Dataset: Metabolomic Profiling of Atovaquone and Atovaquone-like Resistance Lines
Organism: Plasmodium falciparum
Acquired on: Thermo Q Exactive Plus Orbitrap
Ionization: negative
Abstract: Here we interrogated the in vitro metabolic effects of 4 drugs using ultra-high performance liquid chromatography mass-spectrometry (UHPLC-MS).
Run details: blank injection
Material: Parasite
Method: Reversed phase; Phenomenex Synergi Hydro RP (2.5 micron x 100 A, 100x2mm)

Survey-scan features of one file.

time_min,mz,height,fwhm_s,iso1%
12.34,203.073,6.4e4,74,-
12.35,272.223,1.9e5,22,-
12.35,147.047,1.0e5,59,-
12.40,161.045,6.7e4,5,-
12.40,389.302,5.3e4,47,-
12.41,151.040,1.1e5,14,-
12.41,359.292,8.5e4,71,23
12.42,191.073,2.6e5,29,-
12.42,210.150,2.5e5,24,16
12.42,125.061,8.5e4,10,-
12.46,173.129,9.7e4,171,-
12.46,331.260,6.9e4,30,-
12.48,119.035,8.5e4,124,-
12.53,227.176,6.0e4,51,-
12.54,217.108,1.6e5,145,-
12.56,345.276,1.9e5,179,21
12.56,219.087,1.2e5,111,-
12.56,343.260,1.1e5,25,19
12.57,259.203,2.0e5,20,-
12.57,161.045,8.6e4,7,-
12.57,315.106,5.4e4,7,-
12.58,357.276,1.9e5,31,20
12.58,344.244,7.0e4,75,-
12.59,127.040,1.2e5,24,-
12.61,157.051,2.5e5,13,-
12.62,173.045,2.9e5,10,-
12.65,391.057,6.1e4,6,-
12.66,174.077,8.7e4,12,-
12.66,248.114,7.3e4,33,-
12.67,151.061,3.2e5,168,-
12.67,234.135,1.7e5,131,-
12.67,186.077,1.4e5,12,-
12.67,290.161,1.1e5,59,-
12.67,161.045,9.2e4,15,-
12.67,316.140,6.7e4,13,-
12.67,190.077,5.9e4,30,-
12.67,418.318,5.6e4,81,-
12.68,202.109,2.9e5,22,-
12.68,262.129,1.6e5,31,-
12.68,199.059,1.5e5,18,-
